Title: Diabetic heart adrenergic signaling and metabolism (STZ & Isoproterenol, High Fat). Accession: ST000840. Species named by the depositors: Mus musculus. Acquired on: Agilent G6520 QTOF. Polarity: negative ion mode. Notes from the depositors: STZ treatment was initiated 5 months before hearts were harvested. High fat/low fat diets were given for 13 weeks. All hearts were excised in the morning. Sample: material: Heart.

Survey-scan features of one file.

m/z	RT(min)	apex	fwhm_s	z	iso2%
1122.017	27.32	8.7e2	72	-	-
397.226	27.32	8.0e2	8	-	-
661.371	27.32	7.5e2	29	-	-
360.128	27.33	8.6e2	7	-	-
529.291	27.33	7.7e2	17	-	-
517.276	27.33	7.2e2	15	-	-
279.163	27.35	1.0e3	14	-	-
428.146	27.35	8.1e2	9	-	-
155.948	27.37	1.2e3	102	-	-
475.301	27.37	7.1e2	7	-	-
587.108	27.37	6.9e2	24	-	-
323.192	27.38	8.1e2	7	-	-
242.219	27.38	8.1e2	13	-	-
1100.161	27.38	6.5e2	9	-	-
539.143	27.40	7.8e2	19	-	-
593.129	27.40	6.7e2	8	-	-
607.383	27.40	5.9e2	6	-	-
379.918	27.40	5.9e2	15	-	-
569.099	27.42	1.0e3	23	-	-
463.122	27.42	9.6e2	14	-	-
544.962	27.42	6.1e2	12	-	-
599.232	27.43	1.3e3	11	-	-
285.098	27.43	9.7e2	45	-	-
380.976	27.45	1.2e3	70	-	-
281.250	27.45	1.2e3	24	-	-
349.205	27.45	1.1e3	8	-	-
136.893	27.45	9.6e2	58	-	-
361.194	27.45	7.1e2	14	-	-
408.281	27.45	6.8e2	19	-	-
318.147	27.45	6.0e2	17	-	-
603.961	27.47	1.2e3	291	-	-
146.027	27.47	9.8e2	9	-	-
432.263	27.47	8.1e2	13	-	-
289.910	27.47	6.6e2	24	-	-
389.303	27.47	6.2e2	9	-	-
337.206	27.48	1.4e3	13	-	-
302.929	27.48	8.7e2	33	-	-
280.905	27.48	6.2e2	28	-	-
434.298	27.50	9.4e2	28	-	-
600.240	27.50	7.7e2	18	-	-
699.380	27.50	5.9e2	26	-	-
461.279	27.52	1.1e3	8	-	-
515.287	27.52	7.6e2	16	-	-
197.958	27.52	5.8e2	47	-	-
367.243	27.53	8.9e2	8	-	-
330.976	27.53	8.3e2	46	-	-
607.372	27.53	7.1e2	13	-	-
350.865	27.53	7.1e2	17	-	-
291.100	27.53	7.0e2	20	-	-
488.284	27.53	6.6e2	24	-	-
638.958	27.53	6.0e2	7	-	-
249.035	27.53	5.9e2	10	-	-
381.231	27.55	1.2e3	9	-	-
120.038	27.55	8.2e2	100	-	-
501.268	27.55	7.6e2	6	1	-
635.362	27.55	6.5e2	8	-	-
713.194	27.55	5.8e2	9	-	-
274.885	27.56	1.3e3	17	-	-
358.881	27.56	7.9e2	20	-	-
517.287	27.56	7.2e2	16	-	-
588.957	27.56	5.8e2	11	-	-
425.257	27.58	8.6e2	7	-	-
601.234	27.58	7.8e2	15	-	-
287.913	27.60	1.1e3	42	-	-
156.947	27.60	8.0e2	25	-	-
607.384	27.60	7.4e2	12	-	-
280.986	27.60	6.8e2	14	-	-
637.357	27.60	5.7e2	11	-	-
247.050	27.61	1.1e3	13	-	-
146.029	27.61	1.0e3	17	-	-
659.199	27.61	8.9e2	12	-	-
463.285	27.61	7.3e2	36	-	-
440.872	27.61	6.3e2	23	-	-
330.920	27.63	1.1e3	76	-	-
351.221	27.65	1.1e3	13	-	-
489.282	27.65	9.6e2	21	-	-
273.887	27.65	9.4e2	10	-	-
281.248	27.65	6.8e2	8	-	-
233.047	27.66	1.1e3	7	-	-
392.291	27.66	9.0e2	12	-	-
177.042	27.66	8.6e2	24	-	-
389.303	27.66	7.5e2	12	-	-
693.979	27.66	6.2e2	8	-	-
480.972	27.68	1.1e3	38	-	-
316.883	27.68	9.9e2	84	-	-
432.269	27.68	7.9e2	8	-	-
249.038	27.68	6.8e2	12	-	-
996.010	27.68	6.1e2	96	-	-
361.188	27.68	5.9e2	18	-	-
241.218	27.70	9.9e2	25	-	-
192.912	27.70	6.9e2	22	-	-
366.890	27.70	6.3e2	26	-	-
247.047	27.71	1.2e3	45	-	-
713.185	27.73	8.0e2	43	-	-
439.277	27.73	8.0e2	9	-	-
358.886	27.73	6.3e2	40	-	-
261.129	27.73	5.7e2	10	-	-
314.907	27.75	1.2e3	90	-	-
432.265	27.75	8.4e2	26	-	-
448.270	27.75	7.5e2	21	-	-
475.298	27.75	7.2e2	18	-	-
459.305	27.75	6.1e2	7	-	-
271.100	27.76	7.9e2	42	-	-
171.139	27.78	8.3e2	91	-	-
318.886	27.78	8.2e2	53	-	-
268.903	27.78	6.4e2	7	-	-
293.890	27.78	6.2e2	5	-	-
481.178	27.80	7.6e2	20	-	-
333.268	27.80	5.8e2	9	-	-
408.275	27.80	5.7e2	10	-	-
449.292	27.83	8.2e2	34	-	-
230.916	27.83	7.4e2	38	-	-
713.193	27.83	6.8e2	7	-	-
195.028	27.83	5.8e2	11	-	-
461.281	27.85	1.3e3	30	-	-
1009.997	27.85	5.8e2	12	-	-
422.235	27.86	8.4e2	14	-	-
519.112	27.86	7.6e2	28	-	-
276.935	27.86	6.7e2	13	-	-
462.272	27.86	5.8e2	14	-	-
1159.990	27.88	9.3e2	53	-	-
991.953	27.88	8.1e2	64	-	-
475.304	27.88	6.6e2	7	-	-
358.880	27.88	6.0e2	10	-	-
310.902	27.90	1.2e3	24	-	-
350.861	27.90	9.6e2	76	-	-
409.252	27.90	6.0e2	50	-	-
332.914	27.90	5.8e2	10	-	-
440.877	27.90	5.8e2	7	-	-
199.171	27.91	6.7e2	10	-	-
404.237	27.93	7.1e2	7	-	-
446.266	27.93	6.5e2	11	-	-
316.889	27.93	6.3e2	6	-	-
660.201	27.96	9.1e2	24	-	-
214.915	27.98	1.3e3	43	-	-
260.920	27.98	1.1e3	32	-	-
466.126	27.98	6.9e2	24	-	-
302.931	27.98	6.1e2	25	-	-
310.907	28.01	1.0e3	14	-	-
635.351	28.01	6.8e2	20	-	-
339.198	28.01	6.3e2	29	-	-
1010.011	28.01	6.2e2	18	-	-
406.165	28.03	9.0e2	10	-	-
530.965	28.03	5.8e2	15	-	-
338.898	28.05	8.7e2	54	-	-
268.902	28.05	6.7e2	16	-	-
871.624	28.06	6.4e2	24	-	-
465.125	28.08	1.1e3	17	-	-
177.041	28.08	7.3e2	14	-	-
337.905	28.08	7.2e2	9	-	-
98.953	28.08	6.5e2	17	-	-
249.037	28.08	6.2e2	11	-	-
1010.000	28.08	5.9e2	14	-	-
581.370	28.08	5.8e2	13	-	-
138.942	28.10	5.9e2	30	-	-
311.170	28.11	9.8e2	129	-	-
174.058	28.11	8.4e2	10	-	-
577.138	28.11	7.3e2	23	-	-
635.358	28.13	7.4e2	10	-	-
475.302	28.13	5.9e2	17	-	-
447.269	28.15	1.0e3	26	-	-
242.964	28.15	6.3e2	23	-	-
345.090	28.16	6.3e2	8	-	-
247.046	28.18	1.3e3	17	-	-
553.192	28.18	6.9e2	11	-	-
501.265	28.18	6.3e2	28	-	-
959.974	28.19	1.3e3	111	-	-
440.870	28.19	7.6e2	6	-	-
589.168	28.19	6.5e2	21	-	-
473.289	28.19	6.3e2	9	-	-
271.102	28.21	7.0e2	11	-	-
318.883	28.21	6.6e2	9	-	-
691.972	28.21	5.9e2	13	-	-
280.980	28.23	7.8e2	14	-	-
291.095	28.23	6.6e2	14	-	-
358.882	28.23	6.4e2	30	-	-
274.883	28.24	1.2e3	25	-	-
325.026	28.24	1.0e3	46	-	-
442.139	28.24	5.8e2	9	-	-
647.459	28.26	6.8e2	7	-	-
276.932	28.26	6.1e2	28	-	-
435.277	28.26	6.0e2	12	-	-
273.884	28.29	1.1e3	58	-	-
177.045	28.29	7.9e2	11	-	-
302.929	28.29	6.7e2	22	-	-
284.272	28.29	6.4e2	9	-	-
589.176	28.29	6.3e2	11	-	-
192.914	28.29	6.1e2	7	-	-
647.468	28.31	6.3e2	31	-	-
581.362	28.31	6.2e2	19	-	-
156.950	28.31	6.0e2	17	-	-
260.921	28.33	1.0e3	34	-	-
430.973	28.34	1.0e3	25	-	-
313.255	28.34	6.8e2	36	-	-
333.270	28.36	8.0e2	25	-	-
393.285	28.36	6.4e2	15	-	-
275.108	28.38	1.3e3	169	-	-
480.975	28.38	6.8e2	12	-	-
465.128	28.39	1.1e3	27	-	-
330.980	28.39	8.0e2	13	-	-
